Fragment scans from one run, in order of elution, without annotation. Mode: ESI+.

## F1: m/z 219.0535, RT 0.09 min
[203.130,0.035] / [177.968,0.033] / [176.995,0.040] / [159.024,0.157] / [158.987,0.236] / [116.978,0.041] / [98.970,1.000] / [71.948,0.033] / [54.983,0.033]

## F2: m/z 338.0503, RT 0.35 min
[285.031,0.144] / [283.031,0.035] / [232.029,0.078] / [230.034,0.039] / [196.055,0.032] / [179.030,0.952] / [177.033,1.000] / [105.083,0.045] / [90.057,0.039] / [88.059,0.184] / [73.031,0.046] / [71.034,0.221]

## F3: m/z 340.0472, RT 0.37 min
[323.103,0.035] / [287.045,0.096] / [285.044,0.061] / [234.041,0.050] / [232.042,0.058] / [181.037,0.349] / [179.040,1.000] / [177.043,0.359] / [105.089,0.030] / [90.061,0.072] / [88.064,0.133] / [73.035,0.070] / [71.038,0.148]

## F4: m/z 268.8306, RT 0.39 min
[268.832,0.153] / [186.995,0.761] / [112.896,1.000] / [104.992,0.751]

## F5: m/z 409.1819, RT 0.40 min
[409.183,1.000] / [310.848,0.470] / [308.859,0.031] / [308.845,0.028] / [236.913,0.023] / [234.917,0.050] / [228.984,0.022] / [212.975,0.028] / [212.870,0.143] / [210.876,0.025] / [138.938,0.031] / [136.940,0.082] / [114.893,0.273] / [112.896,0.167]

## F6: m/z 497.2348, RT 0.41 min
[497.238,0.068] / [414.898,0.065] / [398.923,0.278] / [332.895,0.168] / [316.920,0.943] / [300.946,0.259] / [234.917,0.435] / [218.943,0.602] / [136.940,1.000]

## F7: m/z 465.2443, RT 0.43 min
[465.246,1.000] / [383.005,0.029] / [382.958,0.021] / [382.940,0.026] / [367.091,0.030] / [367.030,0.034] / [366.985,0.024] / [300.947,0.660] / [284.973,0.160] / [218.943,0.275] / [202.968,0.125] / [136.940,0.382] / [120.968,0.025]

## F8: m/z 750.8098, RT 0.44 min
[750.809,1.000] / [652.857,0.121] / [652.823,0.381] / [586.799,0.164] / [570.866,0.097] / [570.833,0.382] / [554.864,0.271] / [554.810,0.335] / [472.862,0.324] / [456.892,0.261] / [292.873,0.545] / [276.899,0.190] / [218.939,0.211] / [136.939,0.127]

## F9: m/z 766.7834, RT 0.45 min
[766.781,0.553] / [706.714,0.205] / [668.796,0.884] / [586.799,0.607] / [570.840,0.530] / [488.830,0.652] / [472.869,0.168] / [472.850,0.399] / [406.824,0.311] / [332.897,0.329] / [308.846,0.220] / [292.874,1.000] / [234.914,0.625] / [112.896,0.247]

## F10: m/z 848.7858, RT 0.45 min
[848.790,1.000] / [816.273,0.175] / [799.474,0.578] / [750.797,0.544] / [652.847,0.668] / [626.825,0.307] / [570.838,0.660] / [554.851,0.747] / [552.817,0.192] / [472.853,0.594] / [456.883,0.175] / [292.880,0.842] / [276.901,0.272] / [176.878,0.190]

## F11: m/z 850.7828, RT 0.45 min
[850.779,1.000] / [752.880,0.539] / [752.810,0.193] / [670.854,0.143] / [654.884,0.216] / [654.840,0.557] / [572.837,0.168] / [556.901,0.331] / [554.853,0.231] / [430.862,0.218] / [392.908,0.528] / [294.877,0.181] / [294.870,0.339] / [292.870,0.144]

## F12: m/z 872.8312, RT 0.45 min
[872.833,1.000] / [774.863,0.296] / [774.829,0.177] / [676.867,0.415] / [610.843,0.233] / [594.883,0.479] / [594.853,0.226] / [578.904,0.367] / [512.880,0.301] / [496.900,0.464] / [480.923,0.253] / [414.900,0.389] / [332.888,0.320] / [316.923,0.417]

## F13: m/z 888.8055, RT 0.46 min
[888.811,1.000] / [708.843,0.235] / [708.815,0.141] / [692.844,0.232] / [692.779,0.139] / [610.846,0.873] / [594.876,0.517] / [512.871,0.300] / [496.922,0.197] / [496.894,0.275] / [332.896,0.209] / [316.916,0.498] / [234.916,0.189] / [218.948,0.131]

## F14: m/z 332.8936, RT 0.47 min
[332.896,0.168] / [272.945,0.041] / [234.917,0.693] / [136.941,1.000]

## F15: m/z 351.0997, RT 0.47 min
[351.099,1.000] / [268.998,0.099] / [252.917,0.110] / [176.881,0.023] / [94.932,0.034]

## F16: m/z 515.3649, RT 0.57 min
[515.372,0.240] / [506.848,0.085] / [409.163,1.000] / [129.103,0.111] / [128.114,0.092] / [119.084,0.035] / [103.077,0.044] / [100.110,0.063]

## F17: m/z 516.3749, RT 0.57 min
[516.376,1.000] / [499.347,0.303] / [499.323,0.067] / [410.164,0.639] / [409.171,0.061] / [145.125,0.054] / [100.116,0.045]

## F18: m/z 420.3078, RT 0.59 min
[411.809,0.124] / [411.801,0.248] / [403.204,0.461] / [403.171,0.790] / [385.179,0.120] / [313.003,0.108] / [283.117,1.000] / [265.107,0.690] / [259.160,0.197] / [216.947,0.180] / [185.082,0.499] / [129.020,0.365] / [119.050,0.870] / [91.055,0.175]

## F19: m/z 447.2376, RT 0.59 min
[447.237,1.000] / [430.192,0.043] / [429.199,0.007] / [195.034,0.038] / [133.068,0.024] / [121.064,0.008] / [120.092,0.008] / [119.085,0.015] / [105.070,0.011] / [60.068,0.021] / [60.057,0.008] / [59.063,0.217]

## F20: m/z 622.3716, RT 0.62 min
[622.366,0.952] / [616.756,0.033] / [605.626,0.032] / [587.423,0.032] / [428.143,0.041] / [404.215,0.450] / [387.180,0.708] / [267.119,0.210] / [219.175,1.000] / [208.153,0.057] / [147.059,0.032] / [133.083,0.030] / [121.062,0.043] / [105.069,0.056]

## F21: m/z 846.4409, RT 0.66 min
[846.440,0.140] / [432.237,0.403] / [415.211,1.000] / [281.139,0.100] / [135.081,0.047] / [119.086,0.127]

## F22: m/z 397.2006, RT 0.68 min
[397.198,1.000] / [380.205,0.089] / [344.269,0.028] / [274.978,0.050] / [150.028,0.108] / [133.063,0.053] / [119.086,0.872] / [102.064,0.038]

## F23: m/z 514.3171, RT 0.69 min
[514.315,1.000] / [512.666,0.010] / [497.370,0.006] / [454.164,0.015] / [415.208,0.124] / [281.141,0.017] / [281.129,0.008] / [135.080,0.017] / [119.087,0.062] / [100.113,0.165] / [83.088,0.021] / [55.057,0.009]

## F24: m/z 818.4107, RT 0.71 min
[818.411,0.098] / [432.238,0.445] / [415.212,1.000] / [387.182,0.109] / [281.137,0.053] / [119.086,0.104]

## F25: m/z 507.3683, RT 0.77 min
[507.369,1.000] / [498.856,0.245] / [489.335,0.041] / [470.332,0.032] / [454.349,0.032] / [425.132,0.100] / [313.175,0.033] / [195.033,0.057] / [159.139,0.035] / [147.098,0.041] / [101.098,0.046] / [89.059,0.032] / [59.051,0.036] / [57.071,0.037]

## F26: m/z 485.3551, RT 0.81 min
[485.359,0.823] / [476.839,1.000] / [291.271,0.266] / [290.265,0.159] / [284.182,0.105] / [278.706,0.208] / [173.122,0.041] / [159.140,0.157] / [147.103,0.038] / [145.120,0.188] / [119.087,0.170] / [69.044,0.129] / [59.053,0.096]

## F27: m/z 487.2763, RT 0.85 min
[487.280,1.000] / [195.035,0.022] / [119.089,0.006] / [73.075,0.026] / [59.063,0.174]

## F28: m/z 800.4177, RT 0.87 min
[800.415,0.156] / [432.235,0.259] / [415.212,1.000] / [386.207,0.283] / [369.181,0.715] / [313.120,0.164] / [281.136,0.053] / [119.086,0.113]

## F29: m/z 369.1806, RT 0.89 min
[369.184,0.621] / [313.122,1.000] / [257.058,0.065] / [175.014,0.068] / [83.049,0.115]

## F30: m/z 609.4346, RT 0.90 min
[609.438,0.309] / [600.923,0.042] / [195.035,1.000] / [116.967,0.074]

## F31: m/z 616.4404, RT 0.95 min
[607.945,0.524] / [599.430,0.351] / [557.163,1.000] / [510.126,0.133] / [498.152,0.233] / [422.209,0.139] / [349.263,0.126] / [230.249,0.131] / [203.163,0.142] / [159.137,0.149] / [147.100,0.168] / [145.124,0.134] / [133.086,0.140] / [89.061,0.167]

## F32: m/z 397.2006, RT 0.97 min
[397.206,0.650] / [337.103,0.081] / [276.925,0.171] / [256.960,0.289] / [239.094,0.091] / [216.956,0.151] / [207.100,0.106] / [149.026,0.126] / [135.080,0.239] / [133.071,0.136] / [129.056,0.067] / [119.088,1.000] / [101.059,0.148] / [91.058,0.077]

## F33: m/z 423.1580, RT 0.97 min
[423.156,1.000] / [406.167,0.187] / [406.137,0.014] / [350.106,0.224] / [349.099,0.046] / [294.041,0.042] / [214.995,0.010] / [195.043,0.034] / [176.017,0.014] / [175.019,0.033] / [149.023,0.009] / [119.029,0.008]

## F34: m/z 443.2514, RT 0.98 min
[443.256,1.000] / [426.311,0.058] / [425.364,0.036] / [407.358,0.014] / [398.209,0.065] / [398.190,0.070] / [389.346,0.079] / [305.237,0.012] / [263.137,0.063] / [147.117,0.028] / [135.091,0.021] / [120.089,0.054] / [119.088,0.094] / [59.063,0.327]

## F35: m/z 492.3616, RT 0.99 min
[492.362,1.000] / [483.860,0.235] / [483.843,0.100] / [475.299,0.577] / [419.229,0.452] / [363.169,0.448] / [307.735,0.056] / [307.113,0.248] / [251.049,0.324] / [184.077,0.112] / [133.082,0.037] / [104.114,0.049] / [59.063,0.090] / [59.056,0.040]

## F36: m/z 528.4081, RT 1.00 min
[528.408,1.000] / [511.396,0.276] / [493.394,0.055] / [475.382,0.032] / [472.144,0.169] / [472.128,0.119] / [471.123,0.054] / [279.241,0.068] / [275.218,0.065] / [230.246,0.126] / [205.146,0.027] / [173.154,0.103] / [119.083,0.042] / [59.054,0.075]

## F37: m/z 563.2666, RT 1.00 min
[563.262,1.000] / [518.256,0.019] / [507.206,0.006] / [503.315,0.031] / [503.283,0.012] / [503.204,0.012] / [195.036,0.084] / [133.090,0.006] / [59.064,0.144]

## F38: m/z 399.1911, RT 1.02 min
[399.192,0.724] / [343.131,1.000] / [339.217,0.105] / [338.962,0.105] / [321.209,0.180] / [287.067,0.221] / [283.103,0.037] / [279.122,0.036] / [227.049,0.109] / [199.075,0.045] / [175.014,0.036] / [129.072,0.036] / [119.087,0.206] / [83.052,0.072]

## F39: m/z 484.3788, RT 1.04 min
[484.383,1.000] / [467.368,0.970] / [467.328,0.057] / [449.364,0.602] / [431.351,0.886] / [413.342,0.401] / [403.357,0.786] / [395.332,0.090] / [385.341,0.141] / [279.231,0.064] / [201.160,0.061] / [173.154,0.115] / [100.111,0.080] / [59.051,0.061]

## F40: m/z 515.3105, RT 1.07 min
[515.311,1.000] / [498.375,0.021] / [416.213,0.072] / [321.244,0.017] / [133.098,0.022] / [120.089,0.010] / [119.087,0.015] / [100.114,0.019] / [59.063,0.153]

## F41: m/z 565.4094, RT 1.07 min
[565.411,1.000] / [556.894,0.144] / [548.275,0.038] / [523.348,0.056] / [505.316,0.164] / [423.148,0.134] / [371.061,0.047] / [371.044,0.078] / [311.006,0.057] / [195.036,0.170] / [191.125,0.056] / [177.113,0.054] / [147.100,0.038] / [103.078,0.054]

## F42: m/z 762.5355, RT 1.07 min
[762.531,1.000] / [754.028,0.169] / [147.105,0.032] / [103.076,0.054]

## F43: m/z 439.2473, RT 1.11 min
[422.352,0.221] / [422.299,0.886] / [261.145,0.697] / [261.113,0.523] / [239.146,1.000] / [214.960,0.474] / [179.142,0.433] / [119.091,0.588] / [119.083,0.470]

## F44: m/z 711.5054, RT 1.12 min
[711.507,1.000] / [159.142,0.056] / [89.060,0.021]

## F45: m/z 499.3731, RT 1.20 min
[499.370,1.000] / [497.762,0.061] / [490.856,0.243] / [482.375,0.060] / [438.947,0.229] / [436.352,0.114] / [397.198,0.109] / [373.972,0.264] / [318.947,0.147] / [235.155,0.168] / [173.156,0.108] / [147.098,0.033] / [103.077,0.056] / [59.062,0.042]

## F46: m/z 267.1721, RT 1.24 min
[211.117,0.224] / [183.094,0.350] / [182.082,0.079] / [167.074,0.217] / [166.065,0.318] / [155.046,0.311] / [140.056,0.032] / [139.054,0.063] / [98.984,1.000] / [80.976,0.101] / [57.071,0.034]

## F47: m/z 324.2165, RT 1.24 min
[324.220,1.000] / [307.233,0.022] / [289.208,0.085] / [281.960,0.042] / [279.165,0.122] / [279.153,0.152] / [279.096,0.502] / [205.086,0.170] / [149.023,0.532] / [115.074,0.080]

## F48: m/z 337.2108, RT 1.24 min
[337.214,0.771] / [279.095,0.379] / [279.085,0.052] / [216.954,0.045] / [133.061,0.053] / [59.064,1.000]

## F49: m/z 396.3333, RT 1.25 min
[396.332,0.428] / [379.307,1.000] / [379.214,0.457] / [355.167,0.046] / [261.147,0.183] / [249.079,0.134] / [239.150,0.222] / [221.113,0.048] / [217.139,0.060] / [149.023,0.694] / [133.086,0.201] / [101.060,0.206] / [89.061,0.134] / [57.072,0.068]

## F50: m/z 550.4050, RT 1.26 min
[550.406,1.000] / [541.894,0.334] / [533.251,0.501] / [159.138,0.023] / [119.051,0.020] / [115.114,0.078] / [103.080,0.073] / [59.063,0.069] / [59.050,0.028]

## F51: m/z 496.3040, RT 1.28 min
[478.327,0.207] / [327.215,0.257] / [186.089,0.259] / [185.076,1.000] / [184.074,0.740] / [104.110,0.194] / [100.116,0.647] / [86.098,0.176]

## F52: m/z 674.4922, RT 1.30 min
[674.489,1.000] / [657.486,0.026] / [614.311,0.051] / [614.255,0.064] / [614.182,0.127] / [503.307,0.238] / [245.173,0.008] / [177.114,0.041] / [159.145,0.013] / [147.100,0.069] / [89.060,0.057] / [59.051,0.008]

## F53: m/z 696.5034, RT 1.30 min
[696.502,1.000] / [679.328,0.109] / [103.077,0.014] / [89.062,0.013] / [59.062,0.011]

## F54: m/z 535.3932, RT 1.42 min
[535.394,1.000] / [518.423,0.024] / [494.096,0.023] / [494.080,0.047] / [339.251,0.252] / [274.970,0.017] / [256.972,0.034] / [195.037,0.074]

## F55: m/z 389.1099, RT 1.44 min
[371.053,0.158] / [281.054,0.035] / [223.063,0.054] / [207.033,0.036] / [195.036,1.000] / [152.989,0.044] / [134.977,0.051] / [116.968,0.378]

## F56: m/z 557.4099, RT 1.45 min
[557.412,0.228] / [540.450,0.130] / [540.433,0.426] / [522.453,0.085] / [522.417,1.000] / [504.407,0.567] / [486.397,0.191] / [392.361,0.123] / [388.328,0.073] / [380.279,0.073] / [321.278,0.067] / [316.256,0.066] / [279.237,0.200] / [111.042,0.052]

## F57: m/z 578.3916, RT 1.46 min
[578.389,0.130] / [561.275,0.099] / [520.337,1.000] / [502.329,0.056] / [451.164,0.144] / [395.102,0.045] / [184.073,0.080]

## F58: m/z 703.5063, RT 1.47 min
[703.516,1.000] / [695.000,0.076] / [643.312,0.079] / [641.294,0.110] / [641.264,0.047] / [583.149,0.045] / [509.314,0.112] / [184.063,0.034] / [117.086,0.013] / [57.069,0.014]

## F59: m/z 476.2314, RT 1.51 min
[476.232,0.365] / [459.325,0.039] / [458.376,0.039] / [441.328,0.034] / [441.279,0.038] / [435.115,0.145] / [431.174,1.000] / [419.090,0.057]

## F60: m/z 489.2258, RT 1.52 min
[489.229,1.000] / [472.274,0.024] / [436.388,0.016] / [429.192,0.031] / [416.215,0.025] / [369.168,0.036] / [317.176,0.020] / [294.992,0.026] / [267.162,0.018] / [265.110,0.024] / [195.041,0.058] / [116.970,0.016] / [105.071,0.061] / [59.063,0.211]

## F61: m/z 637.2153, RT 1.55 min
[637.222,1.000] / [601.358,0.029] / [595.387,0.047] / [577.375,0.571] / [577.052,0.037] / [559.393,0.046] / [559.372,0.101] / [533.380,0.036] / [522.791,0.018] / [517.361,0.044] / [517.154,0.027] / [217.017,0.023] / [195.037,0.068] / [59.063,0.080]

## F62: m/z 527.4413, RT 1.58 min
[527.443,1.000] / [234.179,0.012] / [59.064,0.170]

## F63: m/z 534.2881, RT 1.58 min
[534.294,1.000] / [517.395,0.011] / [499.384,0.019] / [493.092,0.043] / [489.225,0.114] / [478.259,0.015] / [475.219,0.185] / [475.180,0.011] / [369.175,0.029] / [313.276,0.034] / [249.115,0.025] / [195.039,0.028] / [162.956,0.040] / [105.072,0.035]

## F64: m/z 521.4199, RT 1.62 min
[521.418,1.000] / [519.684,0.059] / [504.154,0.039] / [503.417,0.106] / [503.343,0.039] / [503.319,0.142] / [467.387,0.186] / [391.349,0.051] / [195.035,0.070] / [185.074,0.168] / [184.072,0.589] / [104.106,0.130] / [83.081,0.063] / [59.063,0.030]

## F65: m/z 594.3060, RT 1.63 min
[594.307,1.000] / [577.151,0.019] / [534.298,0.165] / [534.280,0.027] / [496.329,0.018] / [478.277,0.035] / [478.251,0.165] / [475.209,0.104] / [449.202,0.076] / [431.183,0.099] / [419.193,0.028] / [400.341,0.111] / [119.083,0.022] / [104.109,0.058]

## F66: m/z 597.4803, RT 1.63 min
[597.479,1.000] / [580.173,0.046] / [579.393,0.035] / [562.409,0.114] / [535.290,0.171] / [497.356,0.032] / [479.274,0.032] / [219.174,0.119] / [195.037,0.167] / [116.971,0.016] / [104.107,0.034] / [59.062,0.217]

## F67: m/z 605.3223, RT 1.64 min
[605.320,1.000] / [547.357,0.401] / [547.322,0.029] / [545.291,0.038] / [530.256,0.019] / [411.043,0.069] / [395.076,0.024] / [217.019,0.090] / [195.029,0.051] / [59.064,0.083]

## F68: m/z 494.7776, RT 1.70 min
[477.214,0.535] / [476.306,0.200] / [435.168,1.000] / [364.186,0.117] / [284.158,0.052] / [229.000,0.448] / [203.177,0.087] / [184.073,0.180] / [183.036,0.041] / [117.006,0.066] / [100.115,0.051]

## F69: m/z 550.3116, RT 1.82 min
[550.315,0.628] / [533.291,1.000] / [413.195,0.086] / [399.217,0.047] / [309.132,0.131] / [297.134,0.043] / [279.126,0.071] / [237.164,0.234] / [235.148,0.040] / [184.072,0.043] / [135.081,0.043] / [133.065,0.089] / [119.086,0.412]

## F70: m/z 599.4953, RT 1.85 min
[599.494,1.000] / [590.883,0.006] / [541.135,0.053] / [539.143,0.045] / [526.178,0.010] / [497.105,0.025] / [375.186,0.018] / [237.082,0.044] / [233.169,0.010] / [217.160,0.007] / [217.022,0.018] / [195.034,0.061] / [184.067,0.006] / [59.062,0.158]

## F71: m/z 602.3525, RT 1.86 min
[602.350,1.000] / [557.290,0.355] / [544.337,0.080] / [539.277,0.027] / [423.225,0.032] / [423.204,0.020] / [421.204,0.123] / [405.207,0.037] / [355.128,0.026] / [271.133,0.040] / [253.126,0.024] / [195.037,0.037] / [171.045,0.025] / [119.086,0.148]

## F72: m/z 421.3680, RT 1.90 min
[421.363,1.000] / [404.238,0.334] / [361.176,0.149] / [330.167,0.130] / [326.040,0.167] / [321.211,0.085] / [320.197,0.429] / [319.192,0.166] / [281.157,0.211] / [257.002,0.282] / [185.079,0.103] / [149.032,0.087] / [129.019,0.103] / [59.064,0.320]

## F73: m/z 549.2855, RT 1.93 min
[549.282,1.000] / [532.280,0.260] / [532.200,0.162] / [489.230,0.094] / [437.186,0.118] / [195.029,0.197] / [185.077,0.038] / [184.075,0.206] / [59.064,0.092]

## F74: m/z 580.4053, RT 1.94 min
[580.402,0.201] / [522.354,1.000] / [504.341,0.049] / [184.072,0.109]

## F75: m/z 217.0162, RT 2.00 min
[199.091,0.439] / [175.985,0.670] / [173.106,0.153] / [173.082,1.000] / [155.068,0.809] / [133.976,0.202] / [130.910,0.267] / [115.965,0.314] / [111.044,0.445] / [101.059,0.156] / [98.975,0.610] / [83.051,0.319] / [57.936,0.207] / [55.058,0.216]

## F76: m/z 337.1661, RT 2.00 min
[337.167,1.000] / [335.154,0.152] / [320.274,0.186] / [319.194,0.149] / [279.094,0.191] / [239.067,0.193] / [201.046,0.118] / [170.994,0.147] / [165.023,0.120] / [156.976,0.078] / [152.108,0.109] / [151.108,0.160] / [151.097,0.177] / [124.994,0.105]

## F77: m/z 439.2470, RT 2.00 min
[439.244,0.193] / [379.216,0.126] / [337.203,0.126] / [319.194,1.000]

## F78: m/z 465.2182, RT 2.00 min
[465.213,0.372] / [433.147,0.108] / [385.281,0.068] / [377.094,0.117] / [331.142,0.654] / [313.132,0.198] / [281.111,0.116] / [237.163,0.423] / [235.150,1.000] / [223.146,0.152] / [220.126,0.238] / [197.070,0.215] / [167.061,0.120] / [119.088,0.145]

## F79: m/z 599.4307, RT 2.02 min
[599.435,0.828] / [526.289,0.270] / [470.231,0.092] / [470.222,0.080] / [435.177,0.052] / [371.221,0.080] / [364.175,0.064] / [346.184,0.093] / [337.207,0.080] / [319.192,1.000] / [219.174,0.089] / [195.039,0.083] / [163.115,0.085] / [59.064,0.108]

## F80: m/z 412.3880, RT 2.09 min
[412.386,0.825] / [395.263,1.000] / [395.250,0.217] / [352.059,0.328] / [352.032,0.328] / [310.973,0.231] / [292.997,0.225] / [292.942,0.225] / [217.011,0.193] / [195.037,0.244] / [175.132,0.347] / [87.045,0.469] / [59.063,0.662] / [59.053,0.528]

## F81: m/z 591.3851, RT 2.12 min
[591.383,1.000] / [574.440,0.008] / [559.389,0.008] / [556.444,0.026] / [555.446,0.005] / [533.342,0.057] / [531.300,0.013] / [531.287,0.010] / [506.027,0.015] / [469.155,0.010] / [408.977,0.009] / [339.244,0.019] / [141.068,0.005] / [59.062,0.049]

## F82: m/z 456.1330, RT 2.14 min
[456.135,1.000] / [443.112,0.144] / [433.118,0.219] / [417.088,0.046] / [415.108,0.384] / [399.078,0.795] / [369.069,0.101] / [359.041,0.029] / [340.710,0.026] / [299.025,0.108]

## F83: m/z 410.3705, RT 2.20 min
[410.373,0.836] / [393.318,0.066] / [393.280,0.031] / [393.227,0.379] / [279.158,0.092] / [261.150,0.095] / [167.034,0.106] / [149.023,1.000] / [115.075,0.096] / [113.131,0.040] / [71.088,0.040] / [59.063,0.372]

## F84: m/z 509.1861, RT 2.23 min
[509.186,1.000] / [492.225,0.620] / [491.230,0.084] / [453.127,0.068] / [453.105,0.073] / [436.160,0.488] / [435.175,0.070] / [380.112,0.104] / [380.093,0.163] / [379.097,0.333] / [323.035,0.153] / [322.033,0.082] / [105.112,0.070] / [104.109,0.139]

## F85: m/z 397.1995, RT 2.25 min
[397.199,1.000] / [380.333,0.120] / [380.222,0.090] / [356.190,0.087] / [356.178,0.145] / [315.169,0.212] / [313.198,0.109] / [296.190,0.198] / [262.152,0.100] / [256.958,0.123] / [197.126,0.304] / [196.127,0.108] / [149.022,0.275] / [119.087,0.706]

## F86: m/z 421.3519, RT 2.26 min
[404.234,1.000] / [361.234,0.090] / [361.211,0.360] / [330.162,0.516] / [275.016,0.079] / [257.007,0.342] / [239.154,0.769] / [186.086,0.065] / [158.020,0.119] / [133.085,0.164] / [129.022,0.242] / [89.062,0.313]

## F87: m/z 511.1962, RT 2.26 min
[511.195,1.000] / [493.351,0.018] / [455.135,0.283] / [451.299,0.011] / [390.956,0.010] / [185.076,0.019] / [184.074,0.069] / [104.110,0.009]

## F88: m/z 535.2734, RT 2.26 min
[535.275,0.714] / [490.233,0.048] / [489.218,0.042] / [434.157,1.000] / [433.155,0.387] / [378.095,0.165] / [377.090,0.185] / [355.221,0.035] / [322.027,0.049] / [321.030,0.076] / [295.194,0.072] / [279.230,0.081] / [244.998,0.108] / [223.051,0.039]

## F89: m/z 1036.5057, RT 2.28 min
[1036.508,0.226] / [548.299,0.366] / [531.271,1.000] / [489.222,0.035] / [397.198,0.068] / [119.085,0.035]

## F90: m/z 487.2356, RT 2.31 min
[487.235,1.000] / [445.030,0.054] / [432.345,0.017] / [427.285,0.051] / [427.014,0.143] / [427.003,0.043] / [324.905,0.060] / [281.065,0.194] / [235.109,0.317] / [232.986,0.018] / [217.099,0.101] / [151.054,0.064] / [149.034,0.022] / [135.118,0.016]

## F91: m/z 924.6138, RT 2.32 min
[907.632,0.055] / [864.468,0.054] / [847.629,0.155] / [686.396,0.036] / [651.399,0.058] / [548.291,0.053] / [531.280,0.124] / [412.054,0.095] / [411.041,0.169] / [394.355,1.000] / [377.326,0.569] / [195.122,0.322]

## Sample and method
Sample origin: Homo sapiens
Study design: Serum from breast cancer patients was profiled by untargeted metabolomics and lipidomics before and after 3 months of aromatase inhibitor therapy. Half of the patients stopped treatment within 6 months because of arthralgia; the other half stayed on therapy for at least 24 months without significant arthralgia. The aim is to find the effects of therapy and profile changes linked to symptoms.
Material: serum
Time: baseline
Method: positive mode
Clinical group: no significant arthralgia, stayed on therapy
Treatment: before aromatase inhibitor therapy
Title: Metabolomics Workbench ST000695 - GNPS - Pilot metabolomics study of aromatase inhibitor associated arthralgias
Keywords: Metabolomics Workbench, ST000695, MS analysis
